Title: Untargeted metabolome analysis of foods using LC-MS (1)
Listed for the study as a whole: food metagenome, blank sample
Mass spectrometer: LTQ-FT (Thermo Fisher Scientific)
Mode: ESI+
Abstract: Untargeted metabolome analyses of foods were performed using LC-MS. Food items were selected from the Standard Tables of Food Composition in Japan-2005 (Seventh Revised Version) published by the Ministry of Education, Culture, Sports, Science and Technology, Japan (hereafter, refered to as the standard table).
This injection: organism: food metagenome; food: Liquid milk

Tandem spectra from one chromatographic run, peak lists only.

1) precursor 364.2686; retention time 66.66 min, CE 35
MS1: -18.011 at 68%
strong [> 20 %]	347.0799, 346.2094, 315.0270, 305.2216
medium [5–20 %]	348.3687, 338.8540, 328.8976, 275.0797, 203.0520, 136.8546

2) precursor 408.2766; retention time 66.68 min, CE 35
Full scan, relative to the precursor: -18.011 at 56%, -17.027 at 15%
strong [> 20 %]	390.3039, 355.4045
medium [5–20 %]	391.1781, 376.7399, 359.3607, 333.0872, 287.1308, 269.2936, 171.0760
weak [≤ 5 %]	257.3064

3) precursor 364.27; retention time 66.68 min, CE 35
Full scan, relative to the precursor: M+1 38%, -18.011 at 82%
strong [> 20 %]	347.2972, 346.2842, 305.1729, 203.1876
medium [5–20 %]	328.7410, 323.1464, 317.9618, 315.3110, 283.1841, 273.8412

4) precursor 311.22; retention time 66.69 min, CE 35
strong [> 20 %]	293.2450, 275.1464
medium [5–20 %]	257.1315
weak [≤ 5 %]	283.1020, 265.8882, 253.0198, 251.3019, 229.1652, 209.0839, 168.9747

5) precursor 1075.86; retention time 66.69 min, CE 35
strong [> 20 %]	1051.2598, 1039.4930, 339.1532

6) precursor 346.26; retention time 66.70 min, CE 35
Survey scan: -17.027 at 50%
strong [> 20 %]	336.8919, 328.9879, 328.1969, 315.1690, 310.0460, 297.0493, 293.2952, 275.1898
medium [5–20 %]	241.2787, 181.0556

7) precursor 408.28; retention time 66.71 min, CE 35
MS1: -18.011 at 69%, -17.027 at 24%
strong [> 20 %]	391.1278, 390.2094, 341.3343, 337.2207, 271.2780, 173.1585
medium [5–20 %]	389.4485, 372.6790, 367.0329, 343.2349

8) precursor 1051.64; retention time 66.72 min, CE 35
strong [> 20 %]	969.0845
medium [5–20 %]	1014.8860

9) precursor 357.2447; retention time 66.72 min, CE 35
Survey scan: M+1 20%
strong [> 20 %]	341.3070
medium [5–20 %]	330.9111, 323.3471, 312.9669, 310.0838, 265.3198, 250.9676
weak [≤ 5 %]	318.0422, 273.2494, 245.2906

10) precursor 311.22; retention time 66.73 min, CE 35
strong [> 20 %]	293.2612
medium [5–20 %]	281.2962, 275.1176, 265.1640
weak [≤ 5 %]	269.8203, 253.2814, 251.1788, 239.2405, 211.1842, 135.1513

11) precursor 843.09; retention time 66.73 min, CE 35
strong [> 20 %]	834.3763, 826.5123, 811.4620
medium [5–20 %]	825.6503, 654.9819, 637.3187, 263.0697

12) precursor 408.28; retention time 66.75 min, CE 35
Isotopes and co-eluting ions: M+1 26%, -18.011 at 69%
strong [> 20 %]	391.1284, 390.0119, 372.8156, 359.1958, 355.1631, 341.1116, 337.3616, 278.1534, 243.2100, 225.1335

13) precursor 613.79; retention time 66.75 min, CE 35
strong [> 20 %]	539.3277, 397.1122, 305.2461, 293.1678

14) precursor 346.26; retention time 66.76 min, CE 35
strong [> 20 %]	328.3741, 327.4071, 301.1249, 297.0978, 293.1989, 275.0270, 257.1854, 209.1564, 183.1012, 139.1764

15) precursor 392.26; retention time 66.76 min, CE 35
strong [> 20 %]	374.3308, 342.9973, 280.1349, 243.0447, 207.2209, 167.1881, 149.9936, 148.9293
medium [5–20 %]	375.3406, 270.7923

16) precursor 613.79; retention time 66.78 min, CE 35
strong [> 20 %]	603.9750, 595.0200, 590.8609, 579.4149, 576.7839, 568.3323, 555.4105, 538.9639, 493.1035, 383.3467

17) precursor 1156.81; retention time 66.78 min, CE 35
strong [> 20 %]	843.6122

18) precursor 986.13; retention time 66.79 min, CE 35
strong [> 20 %]	394.0258

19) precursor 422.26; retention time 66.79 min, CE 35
strong [> 20 %]	404.3227, 391.0133, 373.2198, 351.3755, 337.2008, 279.2862, 271.0088, 266.9538, 225.2158, 191.1262

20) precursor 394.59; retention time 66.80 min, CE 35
strong [> 20 %]	377.3517
medium [5–20 %]	296.3461
weak [≤ 5 %]	365.4176, 362.6570, 342.3177, 330.8026, 323.2658, 269.2668, 262.9987, 159.0318

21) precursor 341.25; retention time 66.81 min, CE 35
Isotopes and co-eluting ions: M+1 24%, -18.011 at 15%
strong [> 20 %]	323.3025
medium [5–20 %]	312.8828, 305.1763, 303.1468, 193.1907
weak [≤ 5 %]	239.0871, 230.9344, 196.9264, 174.9691, 165.0319

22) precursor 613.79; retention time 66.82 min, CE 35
strong [> 20 %]	596.3107, 595.5231, 552.1271, 550.3371, 514.4625, 469.8958, 451.2665, 433.0873, 230.9917
medium [5–20 %]	317.2662

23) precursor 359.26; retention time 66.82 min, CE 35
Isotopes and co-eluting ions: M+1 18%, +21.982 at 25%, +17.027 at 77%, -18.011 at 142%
strong [> 20 %]	341.2174
medium [5–20 %]	323.2857, 259.0745, 251.3152
weak [≤ 5 %]	316.0634, 315.1789, 309.9679, 300.0440, 270.0988, 196.7935

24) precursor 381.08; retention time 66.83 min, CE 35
strong [> 20 %]	362.9226
medium [5–20 %]	371.3775, 332.3826, 323.1008, 289.2240, 281.3195, 245.3034, 235.0137, 193.1104, 176.9380

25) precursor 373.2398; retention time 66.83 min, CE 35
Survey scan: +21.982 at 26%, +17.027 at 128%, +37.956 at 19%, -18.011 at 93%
strong [> 20 %]	355.1506
medium [5–20 %]	332.2536, 324.1583, 316.2213, 279.3119, 173.0649
weak [≤ 5 %]	327.0426, 257.0183, 239.1946, 197.0475

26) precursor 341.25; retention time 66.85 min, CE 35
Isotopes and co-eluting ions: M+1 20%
strong [> 20 %]	323.2566
medium [5–20 %]	123.0948
weak [≤ 5 %]	313.1214, 305.2421, 276.9227, 253.0651, 225.2788, 198.8499, 147.1496, 133.0105

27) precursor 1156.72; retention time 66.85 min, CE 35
strong [> 20 %]	1077.8936, 810.3129, 758.6362, 347.2798

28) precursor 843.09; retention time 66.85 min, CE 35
strong [> 20 %]	825.4537, 824.4401, 614.1811, 600.2502, 334.2977, 269.0760
medium [5–20 %]	694.6487

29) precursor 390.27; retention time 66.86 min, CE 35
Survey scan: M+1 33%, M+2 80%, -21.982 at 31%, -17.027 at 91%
strong [> 20 %]	372.8344, 355.0585, 341.2654
medium [5–20 %]	359.1908, 231.1200
weak [≤ 5 %]	370.2434, 357.7305, 349.2042, 331.2989, 222.8675

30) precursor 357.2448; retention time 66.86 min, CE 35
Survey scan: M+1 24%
strong [> 20 %]	341.1416, 251.2020
medium [5–20 %]	339.1931, 323.2553, 305.2242, 271.1184, 265.2684, 239.2729, 200.8741
weak [≤ 5 %]	163.1898

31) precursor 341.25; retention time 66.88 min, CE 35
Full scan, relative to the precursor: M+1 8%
strong [> 20 %]	323.3024
medium [5–20 %]	247.3040
weak [≤ 5 %]	324.2765, 305.2677, 299.8372, 277.3152, 235.0610, 157.1413, 148.9983, 121.0228

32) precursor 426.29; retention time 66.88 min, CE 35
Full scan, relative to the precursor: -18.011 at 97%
strong [> 20 %]	412.0339, 409.3456, 408.2520, 394.8858, 391.4262, 367.2196, 339.3639, 266.2419, 254.0620, 222.1180

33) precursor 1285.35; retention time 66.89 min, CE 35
strong [> 20 %]	1266.0178, 1259.6500, 1197.9373, 1162.1785, 848.0560, 542.4963

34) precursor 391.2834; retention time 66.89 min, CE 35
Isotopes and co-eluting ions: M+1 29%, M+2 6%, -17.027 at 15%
strong [> 20 %]	374.1617, 280.2180, 275.2078, 254.7895, 246.9012, 203.1293, 197.9607, 192.9784, 168.0346, 149.0554

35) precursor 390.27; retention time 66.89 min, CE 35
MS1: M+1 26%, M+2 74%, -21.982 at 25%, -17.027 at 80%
strong [> 20 %]	355.2911, 341.3035
medium [5–20 %]	358.9760
weak [≤ 5 %]	362.1725, 354.3750, 323.4014, 196.9357, 194.8701, 168.9387, 156.9343

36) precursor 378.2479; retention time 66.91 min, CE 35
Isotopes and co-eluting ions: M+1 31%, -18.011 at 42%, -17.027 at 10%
strong [> 20 %]	361.0696, 360.0412, 343.1666, 150.9632
medium [5–20 %]	368.9269, 342.3338, 201.1549, 168.9902, 135.0729, 119.0547

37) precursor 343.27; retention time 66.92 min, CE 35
strong [> 20 %]	325.2325
weak [≤ 5 %]	326.1997, 308.0619, 307.1734, 293.1342, 190.8247

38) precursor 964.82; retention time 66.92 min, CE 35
strong [> 20 %]	937.6641, 868.2061, 668.3617, 627.8428
medium [5–20 %]	733.4951

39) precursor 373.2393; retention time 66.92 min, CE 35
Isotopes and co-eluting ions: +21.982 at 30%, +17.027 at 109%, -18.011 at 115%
strong [> 20 %]	355.2294
medium [5–20 %]	337.1259, 332.1786, 327.1088, 279.2440, 214.9576, 206.9558, 193.1770
weak [≤ 5 %]	240.9839, 239.1419

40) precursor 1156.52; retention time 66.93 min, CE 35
strong [> 20 %]	993.9587, 660.6249, 644.4958
medium [5–20 %]	727.5885

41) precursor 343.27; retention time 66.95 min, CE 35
strong [> 20 %]	325.2148
medium [5–20 %]	240.2628
weak [≤ 5 %]	326.1456, 311.8062, 308.3701, 307.3428, 294.0656, 247.2964, 211.1616, 181.0384

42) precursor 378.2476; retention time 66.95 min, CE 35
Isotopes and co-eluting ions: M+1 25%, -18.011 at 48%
strong [> 20 %]	361.0915, 360.3371, 342.8314, 329.0415, 165.0075
medium [5–20 %]	292.2156, 289.1884, 235.2322, 153.0168, 140.9510

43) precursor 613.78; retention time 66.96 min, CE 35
strong [> 20 %]	596.3423, 595.0788, 578.0874, 559.0444, 531.2138, 524.3741, 508.5176, 433.2603, 390.7744, 372.9532

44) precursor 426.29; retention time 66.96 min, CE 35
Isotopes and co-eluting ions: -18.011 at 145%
strong [> 20 %]	409.0876, 408.1734, 385.2649, 378.1525, 332.1772, 313.3246, 237.2431, 185.0051
medium [5–20 %]	366.0773, 264.1994

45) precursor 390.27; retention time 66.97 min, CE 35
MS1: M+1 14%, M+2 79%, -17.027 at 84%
strong [> 20 %]	355.1131, 341.3439
medium [5–20 %]	373.1701, 372.4142, 359.2860, 327.1023, 323.1386
weak [≤ 5 %]	368.9401, 358.1990, 313.0826

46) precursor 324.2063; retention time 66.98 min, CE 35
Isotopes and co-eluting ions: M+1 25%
strong [> 20 %]	268.1575
weak [≤ 5 %]	306.2885, 212.1059

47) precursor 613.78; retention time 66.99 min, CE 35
strong [> 20 %]	596.4351, 515.6991, 478.3209, 451.1922, 439.2004, 389.3425, 368.7737, 207.2538
medium [5–20 %]	385.8087, 245.1269

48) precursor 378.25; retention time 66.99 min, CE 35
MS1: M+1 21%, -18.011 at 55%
strong [> 20 %]	361.2379, 342.7603, 337.0420, 329.2179, 191.2165, 156.0605
medium [5–20 %]	369.2585, 279.1624, 148.9310, 133.1046

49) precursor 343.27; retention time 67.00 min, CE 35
strong [> 20 %]	325.2332, 240.2856
weak [≤ 5 %]	326.0459, 322.7339, 253.2482, 247.0953, 224.9637, 193.0586

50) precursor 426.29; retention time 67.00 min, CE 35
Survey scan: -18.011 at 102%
strong [> 20 %]	408.3780, 407.1935, 385.4706, 337.0160, 320.0619, 271.0497, 230.1464, 157.0163, 147.1025, 143.9065

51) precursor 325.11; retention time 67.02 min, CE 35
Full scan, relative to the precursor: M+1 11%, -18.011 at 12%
strong [> 20 %]	269.1872, 268.1654
medium [5–20 %]	307.1075, 288.9641
weak [≤ 5 %]	271.0195, 258.7355, 247.1995, 212.0550, 183.8701, 162.8147

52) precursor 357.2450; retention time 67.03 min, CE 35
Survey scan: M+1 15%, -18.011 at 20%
strong [> 20 %]	339.3460
medium [5–20 %]	321.2299, 311.1236, 308.3424
weak [≤ 5 %]	309.7711, 303.2658, 267.0902, 239.2963, 203.0642

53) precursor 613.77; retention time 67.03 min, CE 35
strong [> 20 %]	596.1099, 595.2647, 577.9631, 572.8411, 571.7277, 489.9943, 271.8214
medium [5–20 %]	545.7347

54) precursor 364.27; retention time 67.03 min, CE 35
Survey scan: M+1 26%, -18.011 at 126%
strong [> 20 %]	347.2025, 346.1183, 305.1953
medium [5–20 %]	319.0495, 315.0854, 302.9940, 277.3159, 256.9963, 250.9974, 174.9301

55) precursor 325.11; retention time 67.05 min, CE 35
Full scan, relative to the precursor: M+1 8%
strong [> 20 %]	307.3040, 288.9356, 269.2969, 268.2059
medium [5–20 %]	271.1168, 261.2052
weak [≤ 5 %]	281.1147, 241.1342

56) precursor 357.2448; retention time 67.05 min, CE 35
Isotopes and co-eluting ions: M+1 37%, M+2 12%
strong [> 20 %]	339.3169
medium [5–20 %]	321.3155
weak [≤ 5 %]	311.2803, 297.1664, 245.1191, 163.2083

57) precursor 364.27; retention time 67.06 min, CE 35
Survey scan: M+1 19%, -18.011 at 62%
strong [> 20 %]	347.1454, 346.2311, 328.9226, 317.3552, 305.2184
medium [5–20 %]	323.1270, 320.1438, 311.1595, 241.1281, 177.1931

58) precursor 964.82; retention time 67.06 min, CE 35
strong [> 20 %]	946.3505, 921.7625, 834.5474

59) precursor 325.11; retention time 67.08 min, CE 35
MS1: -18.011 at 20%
strong [> 20 %]	307.2093, 269.2346, 268.1820
medium [5–20 %]	289.0616, 270.9737
weak [≤ 5 %]	316.8368, 246.9623, 229.2140, 224.9001, 195.0900

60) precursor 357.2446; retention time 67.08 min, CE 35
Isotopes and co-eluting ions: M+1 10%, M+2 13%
strong [> 20 %]	339.2410
medium [5–20 %]	321.2554
weak [≤ 5 %]	326.3745, 311.0428, 269.1562, 245.1421, 174.9688

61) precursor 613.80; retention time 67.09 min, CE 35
strong [> 20 %]	604.2914, 597.6196, 595.8209, 576.5709, 566.4647, 555.5058, 550.9397, 528.9514, 493.3711, 349.3278

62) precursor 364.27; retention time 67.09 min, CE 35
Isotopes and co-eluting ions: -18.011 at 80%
strong [> 20 %]	347.1496, 346.1545, 305.1772, 203.1777
medium [5–20 %]	332.1160, 323.1314, 317.8177, 261.3155, 245.1228, 151.0921

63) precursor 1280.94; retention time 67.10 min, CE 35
strong [> 20 %]	1257.7937, 1223.5378
medium [5–20 %]	1033.8477, 428.1808

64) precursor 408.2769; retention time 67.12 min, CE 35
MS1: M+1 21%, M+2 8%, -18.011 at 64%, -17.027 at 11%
strong [> 20 %]	391.4623, 377.3161, 372.7691, 362.2492, 359.3960, 285.2267, 256.9036, 233.1859
medium [5–20 %]	287.3109, 246.9481

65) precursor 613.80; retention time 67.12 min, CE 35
strong [> 20 %]	577.4101, 565.9643, 555.0244, 477.7239, 409.1084, 331.9396, 242.9669
medium [5–20 %]	553.3336

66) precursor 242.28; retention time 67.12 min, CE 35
strong [> 20 %]	130.0760
medium [5–20 %]	225.0258, 211.9964, 163.9203
weak [≤ 5 %]	229.8454, 226.2175, 184.8932, 161.9948, 139.0043, 95.0297

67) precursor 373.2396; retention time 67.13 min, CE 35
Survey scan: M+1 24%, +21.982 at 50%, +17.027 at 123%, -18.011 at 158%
strong [> 20 %]	355.1561
medium [5–20 %]	356.1918, 339.1472, 331.2337, 309.3439, 285.0863, 281.0004
weak [≤ 5 %]	311.0759, 276.9953, 167.0144

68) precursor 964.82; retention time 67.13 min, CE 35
strong [> 20 %]	784.6276, 544.5806

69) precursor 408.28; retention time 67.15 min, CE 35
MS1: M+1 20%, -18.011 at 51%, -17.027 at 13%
strong [> 20 %]	342.2893, 341.3288, 321.3810, 265.0166, 227.2372, 197.1059
medium [5–20 %]	359.2401, 311.0187, 245.2429, 139.1467

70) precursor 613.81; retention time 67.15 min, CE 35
strong [> 20 %]	596.7209, 577.3188, 569.3614, 363.1506, 324.2402
medium [5–20 %]	489.2463

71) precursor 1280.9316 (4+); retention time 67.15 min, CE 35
strong [> 20 %]	1985.5765, 1984.5804, 1981.6199, 1964.2511, 1957.4486, 1954.9973, 1937.6292, 1903.0016, 1892.5927, 1847.2136

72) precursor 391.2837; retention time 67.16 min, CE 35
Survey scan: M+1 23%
strong [> 20 %]	374.2336, 360.9996, 343.0129, 329.0874, 279.7637, 166.8717, 150.0084, 148.9978
medium [5–20 %]	365.7296, 278.1082

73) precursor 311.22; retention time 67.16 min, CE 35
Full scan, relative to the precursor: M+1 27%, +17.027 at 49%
strong [> 20 %]	293.2667
medium [5–20 %]	275.1499, 253.1121, 237.1986
weak [≤ 5 %]	291.1268, 270.3173, 197.0319, 195.2144, 183.0836, 181.9814

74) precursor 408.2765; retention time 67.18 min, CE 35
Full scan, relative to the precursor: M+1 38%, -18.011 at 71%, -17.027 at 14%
strong [> 20 %]	391.2386, 390.2433, 355.3480, 271.2623, 203.1591, 177.1210
medium [5–20 %]	196.0732

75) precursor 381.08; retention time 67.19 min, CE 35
strong [> 20 %]	363.1820
medium [5–20 %]	339.9974, 320.8135, 313.2035, 295.9565, 288.3062, 275.0868, 267.0259, 122.8944
weak [≤ 5 %]	294.8655

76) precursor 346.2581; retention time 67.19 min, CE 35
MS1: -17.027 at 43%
strong [> 20 %]	328.2015, 297.2095, 293.1560, 275.2274
medium [5–20 %]	329.2640, 315.0333, 310.8999, 310.1058, 222.9350, 211.0617

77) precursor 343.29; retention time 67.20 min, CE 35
strong [> 20 %]	325.2391
medium [5–20 %]	307.3241
weak [≤ 5 %]	301.9835, 297.2659, 294.2429, 241.1315, 239.1472

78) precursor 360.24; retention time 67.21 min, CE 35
strong [> 20 %]	342.0764, 325.1958, 311.2254, 267.3024, 231.1362, 223.1075, 221.0515, 201.0259, 163.1895, 122.8448

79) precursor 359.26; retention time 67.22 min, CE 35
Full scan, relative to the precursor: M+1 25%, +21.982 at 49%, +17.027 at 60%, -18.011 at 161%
strong [> 20 %]	341.2457
medium [5–20 %]	317.2936, 315.0776, 305.1604, 251.2173
weak [≤ 5 %]	259.0093, 122.9549

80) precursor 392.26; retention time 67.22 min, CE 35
strong [> 20 %]	375.0573, 374.1999, 361.0998, 343.2275, 279.9906, 262.0849, 244.8690, 150.0001, 149.1458, 120.9642

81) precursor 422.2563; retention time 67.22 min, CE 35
strong [> 20 %]	351.3647, 337.2524, 314.0999, 308.3071, 271.2988, 247.1981, 229.1737, 225.1189, 221.2430, 174.8796

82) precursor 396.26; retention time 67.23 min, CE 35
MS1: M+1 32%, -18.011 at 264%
strong [> 20 %]	379.3732, 378.4105, 377.7794, 334.1691, 312.1063, 150.8820, 126.8958
medium [5–20 %]	365.6776, 355.3855, 350.2063

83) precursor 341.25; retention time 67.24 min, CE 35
strong [> 20 %]	323.2678
medium [5–20 %]	310.1491
weak [≤ 5 %]	281.2507, 227.1980, 205.9027, 203.1156, 183.1168, 165.0455, 161.0116, 135.1707

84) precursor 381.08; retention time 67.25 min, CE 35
strong [> 20 %]	362.7595, 339.9561, 330.9787, 290.2480
medium [5–20 %]	345.6761, 282.8628, 267.1134, 208.7655, 201.0162, 139.8270

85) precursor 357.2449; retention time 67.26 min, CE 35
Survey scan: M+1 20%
strong [> 20 %]	341.2604, 323.1042
medium [5–20 %]	251.1962
weak [≤ 5 %]	342.1653, 314.1656, 313.2421, 309.9907, 265.1429, 247.1997, 221.8115

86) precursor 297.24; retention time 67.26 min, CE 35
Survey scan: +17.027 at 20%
strong [> 20 %]	279.1840, 261.3294
medium [5–20 %]	243.1653, 239.1654, 196.9622
weak [≤ 5 %]	274.0018, 268.7429, 256.0899, 251.2556, 138.8808

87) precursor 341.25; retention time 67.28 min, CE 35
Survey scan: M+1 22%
strong [> 20 %]	323.3176
medium [5–20 %]	305.2689
weak [≤ 5 %]	309.1331, 295.1428, 276.1721, 239.2607, 175.0002, 149.1173, 146.9592, 135.0517

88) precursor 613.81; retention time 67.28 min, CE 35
strong [> 20 %]	596.2713, 581.4404, 569.1966, 558.0078, 542.9305, 539.3625, 349.2317
medium [5–20 %]	501.4928, 363.3138, 346.8965

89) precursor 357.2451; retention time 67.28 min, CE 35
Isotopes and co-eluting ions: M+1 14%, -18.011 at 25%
strong [> 20 %]	341.3034
medium [5–20 %]	342.2076, 323.3926, 310.1318, 265.2991, 251.2676
weak [≤ 5 %]	339.3705, 329.9185, 297.3712, 107.0461

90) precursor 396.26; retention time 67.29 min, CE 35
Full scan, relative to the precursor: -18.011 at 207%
strong [> 20 %]	379.1002, 360.7324, 345.0795, 328.8100, 320.2643, 225.1161, 137.0085

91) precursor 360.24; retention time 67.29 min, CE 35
strong [> 20 %]	343.1353, 342.0971, 324.9594, 293.3015, 289.2017
medium [5–20 %]	338.1634, 323.9079, 311.2240, 265.2499, 207.1402

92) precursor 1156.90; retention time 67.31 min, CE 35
strong [> 20 %]	1084.8892, 753.2393, 394.1126

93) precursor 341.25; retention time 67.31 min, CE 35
strong [> 20 %]	323.2223
medium [5–20 %]	247.2595
weak [≤ 5 %]	305.2406, 289.1849, 197.1638, 165.1190, 160.9505, 149.0358, 135.1032, 133.0246

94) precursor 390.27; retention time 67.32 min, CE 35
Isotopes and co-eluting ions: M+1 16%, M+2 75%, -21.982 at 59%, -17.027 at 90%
strong [> 20 %]	355.2759, 341.3469
medium [5–20 %]	373.2447, 372.3260, 359.0820, 354.6618, 349.1218, 327.2054, 222.0133
weak [≤ 5 %]	289.0768

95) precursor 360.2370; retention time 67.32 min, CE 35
strong [> 20 %]	343.0190, 342.2600, 329.0574, 324.7948, 315.2094, 311.3284, 293.2545, 289.2104, 213.2097, 179.0342

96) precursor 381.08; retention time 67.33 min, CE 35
strong [> 20 %]	363.2620
medium [5–20 %]	364.1542, 361.8596, 349.4112, 335.2642, 330.1408, 322.8253, 321.1321, 307.1433, 208.1087

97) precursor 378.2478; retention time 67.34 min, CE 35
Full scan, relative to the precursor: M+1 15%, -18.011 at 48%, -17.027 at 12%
strong [> 20 %]	361.0459, 360.1894, 288.9991, 234.9875, 150.9213, 139.1399, 124.9834
medium [5–20 %]	244.9240, 189.0060, 154.9998

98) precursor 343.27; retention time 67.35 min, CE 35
strong [> 20 %]	325.3217
weak [≤ 5 %]	326.3847, 308.2156, 307.0166, 294.3420, 268.1314, 229.1017, 185.1900, 174.0793

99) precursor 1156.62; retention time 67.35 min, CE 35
strong [> 20 %]	837.1475

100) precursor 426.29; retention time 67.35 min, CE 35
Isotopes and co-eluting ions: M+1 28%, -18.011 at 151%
strong [> 20 %]	409.2433, 395.2836, 366.7869, 225.1269, 147.0367
